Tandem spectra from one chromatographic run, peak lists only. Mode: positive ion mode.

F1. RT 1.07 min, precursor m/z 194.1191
{"msms": {"194.1163": 16,"190.9173": 11,"182.9540": 14,"158.9378": 9,"148.9578": 8,"148.9403": 12,"135.0446": 100,"133.9039": 10,"132.9986": 9,"124.0854": 10,"107.0479": 29,"83.9287": 9,"82.9376": 10,"79.0526": 9}}

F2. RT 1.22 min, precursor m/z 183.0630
{"msms": {"140.9508": 7,"136.9309": 8,"131.9741": 49,"130.9664": 13,"118.9441": 32,"116.9681": 11,"113.9647": 75,"112.9572": 17,"101.9483": 17,"98.9401": 8,"97.9694": 100,"95.9749": 13,"91.0528": 8,"82.9411": 8}}

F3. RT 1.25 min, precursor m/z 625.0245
{"msms": {"623.0296": 18,"622.0296": 100,"558.0168": 6,"540.0068": 17,"477.9880": 8,"475.9916": 4,"455.9865": 4,"413.9755": 3,"393.9714": 5,"331.9544": 3}}

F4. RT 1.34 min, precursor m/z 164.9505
{"msms": {"163.0812": 16,"140.0022": 12,"124.0868": 13,"117.9661": 9,"116.9662": 17,"106.9486": 9,"103.0558": 11,"102.9725": 9,"84.9606": 100,"84.9405": 10,"82.0735": 10,"81.0343": 10}}

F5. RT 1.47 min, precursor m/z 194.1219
{"msms": {"178.9203": 16,"175.9198": 9,"174.9984": 10,"168.9284": 10,"154.0745": 12,"136.0517": 12,"135.0451": 100,"131.9293": 8,"124.0172": 10,"123.0451": 9,"119.0486": 9,"108.0529": 10,"107.0488": 71,"95.0871": 11}}

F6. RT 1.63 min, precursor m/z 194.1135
{"msms": {"170.9141": 12,"168.9263": 9,"140.9516": 11,"139.0294": 7,"138.0368": 10,"137.9631": 7,"135.0464": 100,"130.0166": 6,"126.0783": 11,"107.0491": 73,"98.0587": 7,"91.0568": 10,"84.9651": 7,"82.9318": 6}}

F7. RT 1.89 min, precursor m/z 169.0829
{"msms": {"146.9641": 10,"126.9481": 7,"125.0952": 7,"125.0641": 14,"123.0706": 9,"118.9678": 10,"116.9656": 6,"106.0643": 8,"95.0441": 8,"92.9034": 7,"88.9524": 11,"84.9601": 100,"81.9368": 7,"77.0363": 10}}

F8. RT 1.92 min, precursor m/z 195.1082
{"msms": {"192.0506": 9,"188.9265": 13,"185.1384": 10,"182.9770": 9,"174.9928": 9,"153.0221": 10,"141.9791": 13,"135.0446": 53,"131.9735": 9,"131.0636": 8,"108.0519": 19,"107.0492": 100,"82.9312": 10,"80.0487": 9}}

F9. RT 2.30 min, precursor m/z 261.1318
{"msms": {"261.1346": 100,"214.9291": 10,"210.8951": 11,"200.9272": 10,"190.9447": 15,"188.9794": 10,"175.0945": 11,"160.9942": 9,"141.0706": 12,"136.0761": 9,"105.9354": 9,"91.0547": 12,"90.9016": 9,"86.1006": 10}}

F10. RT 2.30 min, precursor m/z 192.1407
{"msms": {"188.9278": 12,"185.9281": 6,"184.0014": 7,"170.9157": 10,"153.0056": 7,"152.9514": 6,"151.9531": 5,"145.9610": 6,"136.0483": 6,"135.0440": 100,"109.9231": 6,"107.0487": 38,"105.0731": 13,"90.9039": 16}}

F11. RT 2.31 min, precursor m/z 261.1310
{"msms": {"261.1311": 100,"204.9187": 9,"196.0060": 12,"185.0155": 13,"184.0138": 8,"179.1642": 13,"178.9216": 9,"176.1214": 8,"176.0708": 12,"175.0285": 9,"153.9690": 8,"152.9330": 9,"145.9130": 9,"121.0797": 12}}

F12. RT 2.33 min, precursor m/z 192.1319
{"msms": {"185.9605": 11,"180.9145": 12,"157.8667": 11,"152.9552": 11,"136.0511": 10,"135.0455": 100,"118.9467": 10,"117.0584": 10,"113.9441": 9,"111.9697": 11,"107.0505": 71,"105.0716": 28,"84.9651": 11,"82.9483": 13}}

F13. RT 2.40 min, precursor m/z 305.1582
{"msms": {"305.1570": 100,"284.0970": 6,"275.9006": 7,"270.1177": 6,"259.1581": 6,"247.9191": 9,"220.0251": 10,"206.9317": 7,"154.9365": 6,"139.0870": 8,"138.0629": 9,"131.9288": 9,"125.0540": 8,"84.0813": 14}}

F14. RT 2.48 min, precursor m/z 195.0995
{"msms": {"157.0861": 11,"152.9314": 8,"135.0458": 91,"134.9414": 10,"133.9227": 12,"132.9014": 10,"127.9705": 12,"122.0644": 13,"109.9603": 17,"108.0482": 8,"107.0502": 100,"96.0876": 14,"82.9342": 10,"78.0412": 10}}

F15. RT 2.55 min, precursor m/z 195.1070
{"msms": {"188.9241": 14,"165.0422": 16,"152.9623": 8,"152.8960": 9,"151.0760": 12,"149.9016": 10,"149.0272": 6,"136.0523": 29,"135.0447": 100,"108.0573": 24,"107.0526": 41,"98.0585": 11,"95.9736": 9,"84.9294": 11}}

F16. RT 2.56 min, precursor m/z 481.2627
{"msms": {"481.2621": 100,"440.1619": 13,"430.8567": 11,"405.1376": 12,"332.2248": 12,"324.9837": 11,"322.9816": 15,"316.9522": 11,"305.8799": 11,"256.8840": 12,"249.1681": 11,"240.0990": 15,"129.0571": 11,"96.9237": 11}}

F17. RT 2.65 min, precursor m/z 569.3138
{"msms": {"569.3116": 100,"505.3821": 8,"494.7355": 7,"473.1225": 8,"470.7961": 7,"425.8473": 8,"414.1177": 7,"386.8911": 8,"382.1292": 7,"306.0441": 8,"281.0403": 9,"202.0245": 10,"201.8973": 11,"133.9738": 7}}

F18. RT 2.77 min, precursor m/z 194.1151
{"msms": {"168.9265": 20,"156.9736": 10,"150.9343": 11,"148.0806": 17,"147.0840": 15,"140.9209": 11,"137.1052": 13,"136.0466": 24,"135.0446": 100,"133.0661": 12,"107.0503": 93,"99.0657": 18,"98.9874": 13,"89.0408": 10}}

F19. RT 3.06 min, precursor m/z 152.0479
{"msms": {"136.9288": 91,"133.0155": 59,"125.1098": 100,"112.1034": 46,"111.9690": 54,"108.0809": 76,"92.0305": 91,"83.0581": 57,"81.9404": 83}}

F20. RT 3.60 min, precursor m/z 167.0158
{"msms": {"153.0428": 11,"150.9742": 11,"148.0433": 8,"125.0420": 12,"109.0789": 8,"107.0600": 5,"103.0558": 18,"98.0611": 9,"97.9670": 11,"86.9562": 8,"84.9607": 100,"75.0246": 6}}

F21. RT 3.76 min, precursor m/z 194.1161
{"msms": {"194.1181": 16,"180.9514": 5,"170.9122": 6,"162.1286": 6,"154.0697": 8,"136.9208": 9,"135.0452": 100,"128.0626": 6,"125.9630": 6,"108.0478": 4,"107.0502": 71,"105.0056": 9,"84.9607": 5,"81.0711": 7}}

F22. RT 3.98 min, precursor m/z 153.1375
{"msms": {"153.1393": 100,"132.8858": 10,"125.1090": 7,"125.0724": 12,"109.0770": 8,"106.9796": 9,"102.9703": 10,"99.9818": 10,"99.9481": 10,"99.0895": 9,"96.0834": 20,"95.0323": 16,"84.9610": 10,"84.0384": 10}}

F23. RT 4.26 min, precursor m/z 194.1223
{"msms": {"180.0854": 6,"169.0751": 8,"163.0801": 7,"161.9542": 9,"136.0510": 6,"135.0429": 100,"128.9506": 9,"117.0358": 7,"115.9895": 9,"110.9544": 8,"107.0494": 77,"98.0618": 9,"82.9324": 8,"79.0553": 13}}

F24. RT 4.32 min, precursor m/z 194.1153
{"msms": {"140.9503": 6,"136.0505": 6,"135.0451": 100,"131.9216": 5,"122.0618": 6,"120.9097": 6,"108.0525": 13,"107.0500": 40,"105.0723": 10,"105.0388": 6,"100.9365": 5,"84.9606": 4}}

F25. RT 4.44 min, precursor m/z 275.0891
{"msms": {"264.8370": 33,"257.2585": 76,"256.2563": 33,"231.0168": 40,"222.0740": 42,"212.2385": 30,"190.1439": 42,"170.9530": 52,"166.8628": 31,"136.9334": 40,"127.8884": 32,"106.0901": 41,"99.9870": 35,"88.0770": 100}}

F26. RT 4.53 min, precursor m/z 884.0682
{"msms": {"790.9755": 8,"690.9403": 11,"646.9106": 13,"644.0051": 16,"578.7117": 7,"527.1846": 10,"510.2339": 8,"506.9702": 9,"340.9015": 7,"265.0535": 26,"264.0588": 11,"263.0577": 100,"261.1227": 8,"132.0754": 9}}

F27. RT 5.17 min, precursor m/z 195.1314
{"msms": {"195.1297": 5,"162.9225": 4,"136.9905": 3,"136.9324": 6,"135.0441": 100,"132.0764": 8,"127.9860": 3,"126.9924": 8,"113.9642": 8,"113.9425": 5,"108.0513": 10,"107.0502": 56,"90.9023": 6}}

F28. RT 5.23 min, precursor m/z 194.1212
{"msms": {"179.0904": 8,"168.0836": 5,"166.8596": 7,"165.1367": 4,"144.9922": 8,"137.1809": 7,"136.0456": 6,"135.0453": 100,"108.0546": 14,"107.0501": 37,"97.9892": 9,"84.9566": 8,"83.0634": 10,"79.0576": 11}}

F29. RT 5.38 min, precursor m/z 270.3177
{"msms": {"270.3159": 100,"268.1609": 1,"231.1060": 1,"230.8929": 1,"187.2252": 5,"186.2209": 30,"186.1462": 2,"164.9134": 2,"152.0621": 1,"140.9233": 1,"140.0035": 1,"102.1267": 3,"96.0897": 2,"86.1057": 1}}

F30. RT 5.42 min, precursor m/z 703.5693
{"msms": {"648.8079": 7,"644.0208": 14,"591.8373": 7,"511.9014": 9,"510.8189": 9,"468.8245": 8,"372.8907": 9,"347.7473": 10,"334.9345": 10,"229.0948": 8,"198.0275": 9,"196.9479": 8,"185.0776": 13,"184.0742": 100}}

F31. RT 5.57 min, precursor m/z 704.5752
{"msms": {"645.0068": 11,"644.0101": 18,"642.6653": 8,"622.0315": 8,"613.0297": 10,"566.5377": 7,"508.8439": 7,"444.7929": 9,"411.8129": 10,"267.0708": 6,"226.9542": 14,"185.0757": 8,"184.0745": 100,"166.9415": 9}}

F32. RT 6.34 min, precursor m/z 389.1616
{"msms": {"324.0781": 19,"323.0793": 52,"306.0636": 14,"305.0747": 42,"289.0377": 15,"287.0562": 18,"248.0470": 38,"247.0466": 100,"229.0379": 40,"212.0244": 17,"211.0263": 41,"200.0258": 16,"184.0728": 14,"91.0540": 39}}

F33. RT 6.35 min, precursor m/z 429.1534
{"msms": {"429.1580": 12,"412.3641": 9,"373.2129": 8,"359.0811": 8,"349.2786": 12,"311.2998": 32,"226.9482": 11,"223.1479": 7,"219.1811": 12,"185.1518": 10,"160.8582": 8,"158.9657": 19,"119.0871": 10,"90.9765": 100}}

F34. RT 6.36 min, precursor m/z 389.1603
{"msms": {"330.0833": 11,"324.0877": 22,"323.0746": 76,"305.0684": 42,"289.0334": 10,"287.0532": 75,"247.0800": 9,"247.0450": 100,"229.0375": 92,"212.0197": 10,"211.0279": 33,"199.0251": 13,"172.9999": 15,"91.0589": 11}}

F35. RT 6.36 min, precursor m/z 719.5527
{"msms": {"716.3868": 8,"666.4872": 8,"578.5225": 11,"577.5042": 8,"547.2740": 9,"544.7513": 8,"542.4876": 10,"489.8623": 8,"310.9277": 13,"294.8634": 8,"242.9404": 12,"185.0760": 18,"184.0734": 100,"174.9535": 11}}

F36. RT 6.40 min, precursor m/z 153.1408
{"msms": {"153.1385": 100,"125.1086": 12,"111.0921": 7,"110.0800": 3,"96.0821": 30}}

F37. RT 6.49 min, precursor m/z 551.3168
{"msms": {"551.3173": 100,"473.0641": 9,"308.1936": 8,"287.1616": 7,"280.8967": 13,"260.1194": 10,"259.1218": 9,"247.0578": 9,"239.1874": 8,"223.9183": 8,"216.9199": 8,"200.9559": 13,"199.1848": 9,"90.9776": 8}}

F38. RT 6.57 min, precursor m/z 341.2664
{"msms": {"341.2658": 100,"339.2552": 4,"301.1401": 6,"265.2504": 6,"264.2701": 8,"184.8879": 9,"184.0736": 12,"170.1583": 5,"167.0700": 8,"124.9991": 8,"109.0994": 5,"97.1023": 6,"84.0848": 10,"80.9503": 7}}

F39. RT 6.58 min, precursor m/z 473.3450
{"msms": {"473.3433": 100,"471.3052": 2,"306.1527": 3,"295.8010": 3,"260.8661": 3,"217.1948": 3,"200.9567": 10,"187.0353": 3,"184.8894": 4,"90.9796": 4}}

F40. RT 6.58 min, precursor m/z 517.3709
{"msms": {"517.3662": 100,"515.3572": 7,"437.2148": 6,"375.0333": 6,"339.9697": 5,"315.1860": 5,"310.8316": 5,"289.2498": 6,"264.2713": 5,"238.9496": 5,"200.9597": 5,"184.8871": 7,"184.0712": 5,"128.9543": 10}}

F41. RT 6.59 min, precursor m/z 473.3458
{"msms": {"473.3438": 100,"471.3377": 4,"422.2191": 4,"414.7495": 6,"365.0052": 5,"271.0714": 4,"270.8660": 5,"227.1463": 4,"200.9584": 5,"199.0422": 6,"178.9180": 6,"149.0160": 6,"140.9934": 4,"118.9707": 5}}

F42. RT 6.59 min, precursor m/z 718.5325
{"msms": {"580.5701": 4,"578.5178": 13,"577.5156": 17,"575.5012": 12,"348.2921": 3,"306.2773": 5,"200.9512": 4,"185.0771": 5,"184.0738": 100,"174.9537": 6,"125.1332": 4,"125.0005": 9,"109.1044": 4,"81.0688": 5}}

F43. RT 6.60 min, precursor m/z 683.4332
{"msms": {"683.4329": 100,"680.4604": 5,"539.4925": 6,"418.0236": 6,"352.8098": 5,"346.2371": 5,"286.9928": 6,"284.8852": 6,"264.9259": 6,"225.2200": 6,"186.0772": 5,"184.8856": 5,"168.9285": 6,"158.9634": 8}}

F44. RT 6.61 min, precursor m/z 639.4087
{"msms": {"639.4066": 100,"384.9062": 5,"381.2945": 7,"363.8451": 7,"345.1488": 6,"325.1415": 7,"282.2700": 7,"264.2706": 19,"252.8723": 6,"238.9533": 7,"230.9628": 6,"200.9623": 7,"158.9645": 5,"102.0580": 5}}

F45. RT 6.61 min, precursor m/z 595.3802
{"msms": {"595.3837": 100,"593.0663": 9,"574.4000": 8,"330.8676": 9,"325.3412": 9,"320.8694": 8,"304.8642": 11,"252.8808": 34,"213.0641": 12,"200.9519": 14,"184.8934": 11,"184.1127": 9,"122.9500": 9,"90.9800": 9}}

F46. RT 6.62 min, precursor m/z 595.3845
{"msms": {"595.3807": 100,"583.6989": 7,"563.8511": 6,"414.7812": 6,"394.2165": 6,"364.7986": 6,"320.8727": 6,"320.2520": 5,"310.3184": 5,"262.0725": 6,"252.8763": 13,"213.0535": 7,"156.0725": 8,"155.0722": 9}}

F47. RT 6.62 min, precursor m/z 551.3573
{"msms": {"551.3588": 100,"392.9880": 4,"263.1746": 4,"252.8839": 4,"252.2735": 5,"249.1866": 5,"198.0703": 7,"185.8907": 5,"184.8913": 14,"184.0780": 6,"171.0704": 7,"167.0094": 5,"138.0938": 6,"79.0074": 5}}

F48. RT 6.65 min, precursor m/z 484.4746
{"msms": {"484.4766": 100,"465.4442": 48,"363.2663": 45,"311.2879": 49,"283.2604": 66,"274.2801": 47,"256.2622": 46,"255.2279": 69,"228.2290": 88,"201.2054": 51,"200.2028": 63,"184.8821": 49,"151.1095": 60,"114.0951": 45}}

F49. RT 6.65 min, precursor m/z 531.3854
{"msms": {"531.3798": 100,"529.3720": 13,"485.2321": 10,"474.3001": 10,"358.1880": 8,"330.8602": 12,"328.2073": 9,"299.2662": 11,"283.2642": 7,"184.8927": 7,"168.0660": 7,"158.9660": 22,"133.0854": 9,"90.9762": 15}}

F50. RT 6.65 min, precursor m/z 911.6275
{"msms": {"911.6301": 100,"722.4545": 22,"697.4889": 12,"662.0443": 16,"652.5900": 13,"597.4966": 16,"581.4877": 17,"566.8184": 17,"512.7207": 15,"488.8886": 13,"474.9452": 17,"358.8402": 14,"226.9550": 58,"200.9525": 29}}

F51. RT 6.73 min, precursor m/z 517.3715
{"msms": {"517.3706": 100,"316.1888": 7,"315.1773": 6,"299.0584": 10,"284.2689": 11,"253.1420": 7,"225.0409": 6,"224.8808": 11,"223.0562": 6,"185.0776": 6,"184.8919": 12,"166.0560": 7,"149.0443": 6,"145.0028": 6}}

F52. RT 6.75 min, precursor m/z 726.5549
{"msms": {"726.5547": 21,"668.4920": 10,"667.4855": 21,"666.4837": 72,"544.4968": 20,"543.4942": 55,"542.4902": 100,"502.4995": 8,"388.8491": 7,"252.8736": 6,"226.9617": 6,"200.9528": 5,"146.9812": 32,"86.0972": 20}}

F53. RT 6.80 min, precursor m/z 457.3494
{"msms": {"457.3536": 100,"455.3271": 5,"446.4138": 4,"389.4349": 10,"366.3154": 4,"333.1632": 6,"275.1065": 7,"252.8750": 14,"226.9501": 7,"188.0640": 9,"184.8849": 22,"158.9583": 6,"157.0169": 7,"137.1342": 10}}

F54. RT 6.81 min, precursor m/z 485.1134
{"msms": {"485.1129": 100,"483.3954": 5,"331.2113": 7,"319.0529": 5,"299.0588": 5,"296.3396": 5,"246.2447": 5,"231.0767": 7,"229.2289": 5,"225.0452": 5,"158.9681": 7,"103.0114": 6,"85.1016": 5,"80.9464": 5}}

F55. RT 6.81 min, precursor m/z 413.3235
{"msms": {"413.3234": 100,"411.3143": 19,"385.2731": 6,"329.1623": 5,"186.2204": 4,"184.8868": 12,"182.8979": 5,"80.9521": 7}}

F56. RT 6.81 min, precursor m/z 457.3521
{"msms": {"457.3524": 100,"454.2980": 4,"331.1115": 6,"302.8511": 4,"270.8875": 6,"266.0848": 6,"264.2771": 5,"235.1230": 4,"225.0445": 7,"185.8915": 6,"184.8907": 23,"164.9225": 4,"90.9771": 7}}

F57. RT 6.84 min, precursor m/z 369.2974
{"msms": {"369.2979": 100,"313.0308": 9,"299.0659": 5,"277.1873": 8,"266.9911": 4,"266.0489": 5,"185.0773": 7,"184.8911": 41,"173.0184": 13,"145.1009": 5}}

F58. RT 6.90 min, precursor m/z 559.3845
{"msms": {"559.3868": 100,"557.4403": 17,"557.3862": 10,"556.5728": 10,"556.5378": 10,"516.1790": 11,"515.5376": 10,"341.0941": 10,"256.2716": 12,"226.9537": 49,"216.9227": 18,"158.9666": 12,"128.9546": 18,"83.0600": 12}}

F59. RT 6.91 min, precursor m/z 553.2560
{"msms": {"553.2535": 100,"551.6291": 9,"551.4976": 5,"550.6219": 17,"507.2665": 5,"490.3624": 5,"353.2797": 4,"323.1122": 4,"235.1299": 5,"226.9533": 7,"216.9302": 9,"158.9628": 5,"111.0410": 6,"90.9758": 4}}

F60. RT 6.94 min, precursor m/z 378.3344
{"msms": {"378.3322": 100,"322.1762": 16,"264.2578": 11,"262.2132": 10,"253.1637": 10,"245.0388": 11,"239.8858": 12,"184.8874": 22,"176.0351": 11,"130.9722": 12,"119.0874": 9,"110.1052": 10,"107.9682": 10,"90.9761": 16}}

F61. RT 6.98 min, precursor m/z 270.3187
{"msms": {"270.3171": 100,"254.2535": 4,"230.1323": 2,"229.1320": 3,"195.1517": 2,"186.2220": 19,"184.2107": 5,"146.0663": 2,"115.1270": 2,"108.0829": 1,"102.1292": 2,"100.0736": 2,"85.1009": 2}}

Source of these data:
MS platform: maXis
Run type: blank
Method: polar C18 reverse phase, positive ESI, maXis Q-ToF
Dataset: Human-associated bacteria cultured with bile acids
